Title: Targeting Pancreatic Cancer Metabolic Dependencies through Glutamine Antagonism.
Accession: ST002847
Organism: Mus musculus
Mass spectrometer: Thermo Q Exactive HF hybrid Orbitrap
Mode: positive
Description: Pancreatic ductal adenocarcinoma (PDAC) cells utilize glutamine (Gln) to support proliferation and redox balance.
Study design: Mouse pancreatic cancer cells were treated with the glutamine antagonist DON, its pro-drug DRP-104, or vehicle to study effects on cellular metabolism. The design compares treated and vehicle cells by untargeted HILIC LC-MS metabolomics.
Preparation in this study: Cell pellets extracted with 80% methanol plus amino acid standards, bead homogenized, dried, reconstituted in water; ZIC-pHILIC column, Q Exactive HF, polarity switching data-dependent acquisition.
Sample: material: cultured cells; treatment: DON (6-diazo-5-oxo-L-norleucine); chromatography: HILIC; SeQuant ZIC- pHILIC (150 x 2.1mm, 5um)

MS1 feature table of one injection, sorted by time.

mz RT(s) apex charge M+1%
121.9934 8 8.0e4 - -
78.1014 8 3.2e4 - -
172.1526 9 2.0e5 - -
228.2318 9 1.9e5 - -
179.0638 9 1.8e5 - -
163.1233 9 1.1e5 - -
122.0846 9 7.8e4 - -
122.0190 9 6.0e4 - -
266.2317 9 5.2e4 - -
364.2690 9 5.0e4 - -
78.0921 9 3.7e4 - -
78.1030 9 3.6e4 - -
73.0655 9 3.6e4 - -
122.0402 9 3.5e4 - -
122.0170 9 3.0e4 - -
102.0553 16 5.5e4 - -
136.0216 16 3.9e4 - -
122.0602 16 3.1e4 - -
84.0450 16 2.9e4 - -
170.0965 18 1.3e5 - -
107.0706 19 6.6e4 - -
124.0394 22 4.5e4 - -
249.1844 31 3.6e4 - -
78.0799 32 3.1e4 - -
78.1027 36 3.3e4 - -
121.9961 36 2.9e4 - -
212.1513 37 5.0e4 - -
122.0405 37 3.2e4 - -
122.0174 39 4.2e4 - -
187.1229 39 3.5e4 - -
121.9960 39 3.3e4 - -
122.0399 39 3.0e4 - -
122.0184 41 4.3e4 - -
190.0504 43 5.6e4 - -
212.0402 43 4.8e4 - -
256.2628 44 3.6e4 - -
252.0482 44 3.4e4 - -
121.9935 49 3.1e4 - -
122.0380 49 2.9e4 - -
122.0148 50 3.3e4 - -
122.0173 57 4.0e4 - -
335.1294 57 3.6e4 - -
121.9956 57 3.1e4 - -
98.0717 61 1.4e5 - -
140.0819 61 5.5e4 - -
78.1024 62 3.0e4 - -
186.2214 64 3.6e4 - -
206.0246 65 1.0e5 - -
78.1009 66 3.3e4 - -
122.0184 67 3.1e4 - -
212.1525 69 3.5e4 - -
212.1503 73 5.3e4 - -
121.9940 73 3.1e4 - -
122.0382 73 3.1e4 - -
122.0201 77 4.4e4 - -
122.0411 77 3.0e4 - -
78.1020 78 3.3e4 - -
122.0389 79 3.3e4 - -
195.1227 79 3.2e4 - -
532.4374 81 5.6e4 - -
122.0161 81 4.3e4 - -
78.0788 81 3.2e4 - -
193.0948 82 4.8e4 - -
121.9935 82 3.2e4 - -
214.1796 82 3.0e4 - -
110.0716 85 1.7e5 - -
122.0714 85 1.4e5 - -
97.0764 85 8.5e4 - -
126.0662 85 5.7e4 - -
136.0869 85 4.5e4 - -
169.0722 85 4.3e4 - -
138.0661 85 3.5e4 - -
166.0976 85 3.4e4 - -
156.0767 85 3.0e4 - -
252.0485 89 3.9e4 - -
121.9921 89 3.1e4 - -
122.0374 89 3.0e4 - -
122.0155 90 4.6e4 - -
212.0384 92 5.8e4 1 20
212.1516 94 5.8e4 - -
98.0717 97 1.3e5 - -
110.0715 97 9.3e4 - -
122.0714 97 6.1e4 - -
122.0137 100 4.0e4 - -
103.9557 104 8.7e4 - -
147.9836 105 5.7e4 - -
166.9749 107 4.9e4 - -
121.9924 107 3.3e4 - -
78.1015 107 3.2e4 - -
78.0783 107 3.1e4 - -
212.0339 110 7.1e4 - -
81.0453 112 6.1e4 - -
145.9854 113 1.5e5 - -
91.0296 114 5.4e4 - -
251.0538 114 4.6e4 - -
122.0365 114 3.2e4 - -
78.1008 116 3.1e4 - -
78.0780 117 3.0e4 - -
122.0151 118 4.4e4 - -
447.1589 118 3.9e4 - -
